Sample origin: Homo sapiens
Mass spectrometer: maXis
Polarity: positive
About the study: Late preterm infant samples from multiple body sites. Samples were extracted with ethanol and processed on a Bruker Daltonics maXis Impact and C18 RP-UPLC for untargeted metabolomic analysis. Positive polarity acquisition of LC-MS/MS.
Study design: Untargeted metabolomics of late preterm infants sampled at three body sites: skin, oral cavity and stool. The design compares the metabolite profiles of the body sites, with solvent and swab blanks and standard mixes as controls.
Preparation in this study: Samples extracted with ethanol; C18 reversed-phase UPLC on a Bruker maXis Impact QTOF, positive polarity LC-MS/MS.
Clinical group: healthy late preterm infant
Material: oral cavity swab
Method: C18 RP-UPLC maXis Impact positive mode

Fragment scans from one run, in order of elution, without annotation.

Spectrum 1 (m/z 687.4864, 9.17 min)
115.076 12
117.092 3
387.241 4
445.285 3
661.452 6
661.963 5
684.459 100
684.961 79
685.467 41
685.962 15

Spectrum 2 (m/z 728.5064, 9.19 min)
117.093 5
157.105 2
175.134 3
184.076 2
186.125 3
215.143 1
233.177 2
313.203 1
331.208 1
371.248 1
389.255 5
429.285 1
447.295 4
448.301 1
505.339 4
506.342 1
563.383 3
564.385 1
621.425 3
679.467 3
680.472 1
724.482 1
724.974 7
725.505 15
725.719 1
725.839 17
725.979 1
726.175 11
726.506 7
726.843 2
728.507 100

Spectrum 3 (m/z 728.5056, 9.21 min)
99.082 1
115.077 1
117.092 4
157.107 2
175.134 3
184.076 1
186.126 2
215.147 1
233.176 2
313.200 2
331.210 1
337.109 1
371.246 1
389.254 3
390.259 1
429.285 1
445.280 1
447.297 4
505.338 4
506.338 1
563.383 3
564.382 1
621.425 3
622.424 1
679.462 1
680.472 1
724.974 3
725.397 1
725.503 10
725.839 11
725.981 1
726.177 8
726.509 5
726.845 1
728.506 100

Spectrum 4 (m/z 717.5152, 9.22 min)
87.045 13
99.081 29
108.086 16
115.076 26
117.092 100
157.105 40
157.123 27
175.134 93
184.074 35
186.126 28
233.178 53
255.159 11
313.202 33
331.211 26
371.243 23
389.254 81
390.261 12
409.270 20
429.288 11
438.292 19
445.280 10
447.297 99
448.302 24
467.316 17
496.336 16
503.324 15
505.339 70
506.344 23
563.381 60
564.382 17
577.522 26
578.530 11
619.406 16
621.424 57
622.425 14
679.470 44

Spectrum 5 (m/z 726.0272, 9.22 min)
99.080 27
108.088 16
115.076 25
117.092 73
157.105 38
157.124 35
175.134 74
186.126 54
215.148 28
233.176 54
244.168 26
291.219 19
313.203 26
331.215 26
371.243 24
389.255 89
390.256 16
409.270 16
438.289 16
447.296 98
448.298 24
496.335 16
505.341 81
506.344 26
525.354 17
561.366 21
563.379 74
564.384 27
621.422 59
622.425 20
667.340 17
679.464 70
680.465 21
723.398 100
724.406 50
724.476 85

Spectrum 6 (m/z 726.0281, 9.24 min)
87.045 15
99.083 15
115.076 19
117.092 91
157.105 42
157.122 43
175.134 94
186.126 55
215.150 26
233.178 71
313.202 42
331.213 37
337.107 16
387.236 14
389.255 90
390.256 17
445.281 19
447.296 99
448.301 28
503.320 19
505.340 100
506.344 30
561.366 18
563.382 68
564.386 22
621.423 70
622.428 30
667.338 16
679.466 56
680.473 25
723.401 64
724.404 37
724.476 67

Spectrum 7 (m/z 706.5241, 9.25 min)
59.052 4
79.066 3
87.046 18
99.082 18
108.087 30
115.077 19
117.092 41
137.108 12
157.123 22
158.127 3
159.139 3
166.131 7
175.133 30
176.139 4
184.076 20
195.149 3
233.176 14
291.220 6
309.231 3
337.109 5
365.139 100
366.144 22
367.268 6
651.340 3
702.965 9
703.461 10
703.533 7
704.547 4

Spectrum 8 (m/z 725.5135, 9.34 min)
115.077 17
117.092 13
157.107 4
157.122 4
175.135 8
186.125 4
215.149 5
233.178 6
313.204 4
331.213 5
337.107 5
380.252 6
389.257 11
409.272 9
409.769 3
438.294 11
445.280 4
447.295 11
467.316 10
496.337 8
496.841 4
503.323 4
505.341 9
525.359 7
554.374 4
563.385 9
611.275 4
621.428 10
667.335 16
668.343 7
679.469 9
680.466 4
723.399 96
725.507 100

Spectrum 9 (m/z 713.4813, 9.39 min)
81.033 2
87.045 8
99.081 4
108.087 8
115.076 8
117.092 13
137.108 2
157.123 5
166.130 4
175.134 7
184.074 5
197.118 2
233.175 4
313.202 3
329.197 2
337.105 2
371.243 2
389.255 8
429.289 3
438.294 3
447.296 7
475.298 2
496.336 3
505.339 7
506.341 2
525.359 3
561.371 2
563.376 8
619.409 2
621.423 7
622.425 2
679.464 5
690.477 4
690.978 2
711.546 2
713.482 100

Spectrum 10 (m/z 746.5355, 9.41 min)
99.081 20
108.087 17
115.077 25
117.092 100
118.094 10
157.105 24
157.124 21
175.135 65
184.074 17
186.126 30
215.152 11
233.176 37
291.223 12
313.201 28
331.213 22
371.244 17
389.253 63
390.256 16
429.285 12
447.296 91
448.296 23
487.330 10
503.323 10
505.340 72
506.341 14
563.382 67
564.387 16
603.540 33
604.545 13
619.405 10
621.422 57
622.426 19
679.466 47
680.470 25
737.507 40
738.511 14

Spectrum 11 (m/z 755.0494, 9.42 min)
87.044 9
99.081 17
115.075 16
117.092 100
157.104 43
157.123 31
175.134 79
176.137 10
184.075 54
186.127 50
215.145 26
233.175 42
244.168 21
255.162 10
273.187 9
313.201 28
331.214 30
371.244 11
389.255 74
390.257 14
445.279 10
447.297 71
448.300 24
505.337 91
506.344 21
561.371 12
563.380 67
564.383 22
619.404 12
621.424 77
622.425 19
679.469 42
680.466 17
737.511 24
738.509 16
753.505 12

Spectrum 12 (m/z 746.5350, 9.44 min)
87.046 13
99.082 35
115.077 34
117.092 100
118.096 10
137.108 12
157.105 39
157.122 32
175.134 85
184.076 17
186.126 33
215.167 11
233.176 36
255.158 14
291.218 11
313.202 24
331.212 30
371.246 13
389.256 87
390.254 12
445.280 15
447.296 88
448.299 22
503.328 14
505.340 74
506.344 23
561.366 16
563.380 67
564.383 22
603.543 17
621.424 51
622.432 19
679.465 49
680.469 22
737.507 39
738.512 16

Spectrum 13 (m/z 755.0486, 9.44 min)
99.082 32
115.077 24
117.092 100
157.104 54
157.122 35
175.135 72
184.075 38
186.126 54
215.147 26
233.178 47
244.168 14
273.189 11
291.218 12
313.203 25
331.211 33
361.273 13
371.243 12
387.237 11
389.255 75
429.295 12
445.282 12
447.298 90
448.303 20
503.329 12
505.339 92
506.337 20
561.364 11
563.380 75
564.385 25
619.410 11
621.421 64
622.425 21
679.464 51
680.471 18
737.508 41
738.509 13

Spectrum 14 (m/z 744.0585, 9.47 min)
87.046 12
99.082 24
108.087 15
115.076 60
117.092 100
157.106 30
157.123 34
175.134 81
184.074 20
186.126 19
233.178 38
255.158 11
313.201 22
331.214 25
371.243 16
387.240 21
389.253 62
445.279 20
447.296 83
448.301 16
503.323 22
505.338 74
506.343 17
561.366 21
563.381 62
564.385 14
603.539 25
604.541 17
619.409 14
621.424 55
622.424 18
679.463 47
680.468 19
737.507 32
738.509 16
742.508 17

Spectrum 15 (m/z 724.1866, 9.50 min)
87.044 22
99.082 23
108.088 14
117.091 39
175.134 44
186.125 14
233.176 38
244.168 17
313.202 14
322.206 14
331.218 14
371.242 17
380.249 19
389.253 20
409.269 36
409.765 14
438.291 48
438.796 28
447.295 47
467.313 46
467.820 37
496.338 47
505.340 34
525.352 30
525.858 17
554.379 21
563.382 20
612.418 13
621.425 26
679.462 32
680.468 15
720.490 37
720.990 67
721.493 100
721.991 14
722.498 52

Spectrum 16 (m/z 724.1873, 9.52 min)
108.087 24
115.076 20
117.092 67
157.106 21
157.125 23
175.135 45
186.127 32
313.200 23
331.215 21
351.233 22
361.277 22
380.248 53
389.253 57
409.277 41
409.775 22
438.296 67
438.801 28
447.296 70
467.311 51
496.337 48
496.838 29
505.339 53
525.362 46
525.864 20
526.360 21
554.384 30
554.875 24
563.376 44
583.402 27
621.421 37
679.466 51
720.492 53
720.993 63
721.491 100
721.996 25
722.494 28

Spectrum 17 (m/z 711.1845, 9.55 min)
87.048 21
99.082 19
101.061 14
101.099 6
108.087 41
115.075 20
117.092 54
137.107 26
157.123 33
166.128 16
175.134 45
176.139 8
177.118 9
186.125 19
195.150 13
215.165 6
233.181 26
244.173 7
291.224 6
337.108 8
365.139 100
366.142 69
367.145 10
389.253 12
429.283 9
447.298 19
505.290 6
505.341 22
506.339 10
563.374 21
621.426 11
679.471 17
707.503 17
708.504 9
709.468 12
709.516 9

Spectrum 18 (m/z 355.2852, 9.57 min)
284.293 9
355.285 100

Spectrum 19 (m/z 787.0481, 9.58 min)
99.080 2
108.086 1
115.076 1
117.092 7
157.107 2
157.124 3
175.136 4
176.139 1
184.075 21
185.079 1
186.126 4
215.149 1
233.176 2
244.165 1
313.204 1
331.212 2
337.109 1
389.250 4
445.240 2
447.300 6
448.299 1
503.323 1
505.337 4
506.346 1
563.382 4
564.395 1
621.420 5
622.433 1
679.468 4
680.469 2
737.505 2
738.508 1
784.539 1
784.590 3
785.534 3
787.049 100

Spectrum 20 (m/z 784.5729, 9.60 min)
87.045 9
99.081 24
115.076 13
117.092 55
157.106 34
157.123 27
175.135 51
184.075 100
185.077 7
186.125 36
215.147 17
233.177 26
244.166 8
291.220 16
313.202 11
331.211 19
371.241 11
389.256 42
390.257 8
429.289 7
447.298 59
448.296 14
503.321 8
505.340 61
506.340 8
563.380 49
564.378 14
621.424 41
622.427 15
679.465 30
680.464 16
725.511 7
725.840 8
737.507 32
738.506 8
784.583 12

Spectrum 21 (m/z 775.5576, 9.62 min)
99.081 23
108.086 24
115.076 43
117.092 100
157.107 24
157.123 37
175.134 85
176.137 12
186.127 49
215.147 13
215.165 12
233.176 54
255.160 13
313.200 21
331.211 23
371.244 17
387.239 12
389.254 60
390.257 16
429.285 11
445.283 14
447.296 72
448.299 25
503.324 13
505.338 73
506.342 28
561.371 19
563.381 65
564.384 21
619.404 15
621.424 63
622.427 22
679.466 52
680.469 24
737.510 36
738.511 18

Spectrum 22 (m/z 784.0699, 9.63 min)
87.045 13
99.081 26
115.076 31
117.092 85
157.105 48
157.123 38
175.134 84
184.075 76
186.125 71
206.141 12
215.145 28
233.177 49
244.166 21
291.218 12
313.200 35
331.210 28
371.244 19
389.254 91
390.257 17
429.285 17
445.280 18
447.297 100
448.300 26
503.330 14
505.339 97
506.343 30
561.371 13
563.382 75
564.382 24
619.409 14
621.423 83
622.429 26
679.466 68
680.469 19
737.505 47
738.513 20

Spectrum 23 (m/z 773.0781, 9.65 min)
81.031 15
87.044 19
99.081 28
108.086 18
115.077 43
117.092 100
137.108 12
157.105 39
157.123 38
175.135 91
184.074 14
186.124 33
233.177 43
313.200 31
331.213 30
371.243 19
387.240 20
389.253 82
390.260 12
429.284 13
445.280 23
447.296 97
448.302 14
503.323 17
505.339 92
506.341 21
563.380 78
564.380 14
621.423 66
622.423 17
677.449 16
679.464 55
680.467 13
737.507 54
738.507 14
771.523 12

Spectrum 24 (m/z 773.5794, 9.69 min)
87.045 13
99.081 22
108.088 20
115.076 69
117.092 100
157.105 40
157.123 38
175.135 72
186.125 23
233.177 47
291.216 13
313.200 26
331.212 29
371.241 18
387.237 24
389.253 56
390.258 12
445.283 21
447.297 91
448.298 16
503.323 23
505.338 87
506.337 21
561.364 28
563.381 69
564.385 17
619.405 17
621.422 51
622.430 22
677.455 15
679.465 64
680.466 18
737.507 41
738.508 14
771.522 70
772.024 56

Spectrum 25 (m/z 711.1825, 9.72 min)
81.031 12
87.044 8
99.081 15
108.086 40
115.077 18
117.093 39
137.108 19
157.124 22
166.129 17
175.135 28
176.139 8
184.078 8
186.122 17
215.153 6
233.178 26
255.156 6
291.215 5
313.204 6
365.138 100
366.142 79
367.146 11
389.255 8
505.340 10
506.348 7
545.373 6
563.378 9
621.417 6
679.461 6
708.498 10
709.521 6

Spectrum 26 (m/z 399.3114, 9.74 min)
115.963 17
135.973 5
396.462 12
397.301 8
397.466 10
399.311 100

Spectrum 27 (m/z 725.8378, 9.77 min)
87.044 3
99.080 3
101.098 3
108.087 2
117.092 6
157.120 4
175.136 8
186.127 2
233.179 3
351.228 3
371.242 3
380.248 5
389.251 5
409.269 5
429.289 3
437.294 2
438.297 7
438.792 4
439.299 2
447.294 6
467.319 9
467.815 5
496.335 8
496.835 4
497.346 2
505.342 6
506.346 2
525.355 5
525.854 4
526.361 3
545.381 2
554.380 5
563.381 5
621.428 6
679.464 6
725.838 100

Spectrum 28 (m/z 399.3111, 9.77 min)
115.964 11
133.974 5
135.970 4
149.985 4
396.461 14
397.464 5
399.312 100

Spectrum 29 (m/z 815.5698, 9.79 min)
99.083 1
117.092 4
157.104 2
157.124 2
175.134 5
184.076 1
186.127 5
206.141 1
215.148 2
233.177 2
244.168 2
273.188 1
291.217 1
313.200 2
331.211 1
371.244 1
389.252 4
429.287 1
447.299 5
448.300 1
487.325 1
505.337 7
506.349 1
563.379 5
564.381 1
621.422 5
622.430 2
634.585 1
652.594 1
679.463 5
680.466 1
735.491 1
737.510 3
738.510 2
795.548 2
815.568 100

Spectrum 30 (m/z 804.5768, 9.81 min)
87.046 15
99.081 26
108.087 11
115.076 42
117.092 100
157.107 32
157.123 45
175.134 81
186.127 29
215.147 15
233.177 42
313.203 22
331.209 21
371.243 19
387.239 11
389.255 75
390.255 20
425.310 10
445.282 13
447.297 86
448.298 12
503.325 20
505.337 61
506.342 18
563.378 69
564.384 13
621.422 56
622.428 18
679.466 50
680.464 21
735.485 11
737.505 44
738.508 15
795.554 27
796.547 16
802.894 31

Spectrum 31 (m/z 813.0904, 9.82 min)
87.046 12
99.082 28
108.086 16
115.077 19
117.092 100
157.106 45
157.121 40
175.134 69
176.137 11
186.126 64
215.146 32
233.178 59
244.167 26
273.188 25
291.220 15
313.199 21
331.208 23
337.105 19
371.244 19
389.252 70
390.257 19
447.296 93
448.301 28
503.324 21
505.338 90
506.345 27
563.379 81
564.386 29
619.406 13
621.423 73
622.429 18
679.464 64
680.469 30
737.506 63
738.513 18
795.547 49

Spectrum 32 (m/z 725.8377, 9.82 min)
87.046 3
99.082 3
108.088 4
115.075 4
117.091 12
157.106 6
164.008 4
175.135 5
186.125 4
215.144 3
233.178 4
244.168 4
313.201 3
331.211 4
339.294 5
389.253 8
409.267 8
409.774 4
429.285 3
438.300 8
438.792 5
447.299 7
467.314 10
467.804 5
495.329 3
496.335 9
505.326 3
525.356 10
554.378 4
563.378 6
621.424 5
622.432 3
679.474 9
680.453 4
681.498 4
725.838 100

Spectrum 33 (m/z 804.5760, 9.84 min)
87.044 12
99.081 36
108.086 23
115.076 44
117.092 95
157.106 37
157.123 46
175.135 100
186.126 37
215.153 12
233.177 48
291.216 19
313.200 26
331.211 22
371.244 18
387.238 16
389.253 76
445.279 22
447.297 87
448.299 23
503.323 17
505.339 74
506.340 23
561.365 15
563.379 78
564.388 20
619.409 15
621.422 72
622.425 25
679.467 70
680.467 26
737.509 47
738.511 19
795.549 39
796.545 12
802.898 35

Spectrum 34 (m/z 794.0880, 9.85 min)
87.046 42
97.065 5
99.081 47
101.097 15
108.087 96
115.077 51
116.080 6
117.092 100
118.095 8
137.108 27
157.123 54
159.141 8
166.131 12
175.134 97
176.137 10
195.152 10
215.170 6
233.176 37
234.179 5
251.188 5
273.189 5
291.222 10
309.230 13
349.261 5
367.272 14
380.244 5
409.777 6
425.316 8
447.296 6
483.352 10
505.332 7
525.361 6
526.378 5
583.902 5
737.504 6
792.526 5

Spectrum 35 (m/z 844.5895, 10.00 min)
81.033 1
87.046 2
99.084 1
115.076 3
117.091 7
157.104 2
157.123 3
159.141 1
175.134 5
186.127 3
215.146 3
233.176 3
244.166 3
313.199 2
331.210 2
371.243 1
389.255 5
390.260 1
445.272 1
447.295 8
448.305 1
505.335 6
506.337 2
563.380 6
564.386 1
619.407 1
621.423 7
622.428 3
679.463 5
680.462 3
737.511 7
738.509 2
795.550 4
796.555 2
842.096 1
844.588 100

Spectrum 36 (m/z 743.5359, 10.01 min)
117.091 14
157.124 9
175.133 12
184.074 9
186.126 9
233.176 9
250.255 12
262.255 100
263.257 12
280.267 15
380.249 10
389.256 16
409.268 14
409.775 9
438.291 17
447.294 11
467.311 9
467.814 17
496.334 17
496.833 14
505.340 9
525.359 13
525.858 7
532.512 11
544.513 19
545.509 8
546.524 10
554.377 10
562.520 18
563.373 14
563.531 8
583.385 7
621.423 12
679.463 23
737.508 20
738.512 11

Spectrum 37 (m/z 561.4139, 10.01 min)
175.135 3
275.126 7
310.311 4
313.203 4
337.106 5
371.239 4
380.250 4
389.253 9
409.264 3
438.291 4
447.294 8
505.335 4
559.405 8
561.417 100

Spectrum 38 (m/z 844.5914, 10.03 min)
81.031 1
99.082 1
115.075 2
117.092 7
157.103 3
157.124 2
175.134 5
186.125 5
215.147 2
233.178 3
244.169 2
273.189 2
291.223 1
313.202 1
331.211 2
371.245 1
389.253 5
390.256 1
445.279 1
447.294 6
448.300 2
505.338 7
506.345 1
563.380 6
564.381 3
621.420 6
622.425 2
677.452 1
679.465 5
680.467 2
737.513 4
738.514 2
795.550 3
796.555 1
842.107 1
844.589 100

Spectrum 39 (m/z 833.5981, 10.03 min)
81.032 19
87.046 14
99.081 35
115.075 36
117.092 100
137.107 15
157.106 43
157.123 54
175.134 71
186.125 32
215.146 18
233.178 47
291.218 17
313.198 26
331.212 16
371.245 20
387.240 15
389.254 56
390.259 19
445.278 17
447.296 88
448.299 28
505.336 77
506.339 20
561.362 19
563.379 62
564.382 19
619.405 20
621.418 76
622.426 16
679.464 58
680.469 26
737.505 68
738.508 25
795.549 25
796.549 19

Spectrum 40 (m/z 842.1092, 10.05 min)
81.032 16
87.045 16
99.081 34
115.076 32
117.091 100
157.105 46
157.123 39
175.133 82
186.124 53
215.147 32
233.176 48
244.168 29
273.189 15
313.201 17
331.211 30
371.242 15
387.237 12
389.252 83
390.255 11
445.280 20
447.294 90
448.299 28
503.324 15
505.337 87
506.341 34
563.382 77
564.385 24
621.421 79
622.421 30
677.448 16
679.463 67
680.469 32
737.507 72
738.512 22
795.545 42
796.549 25
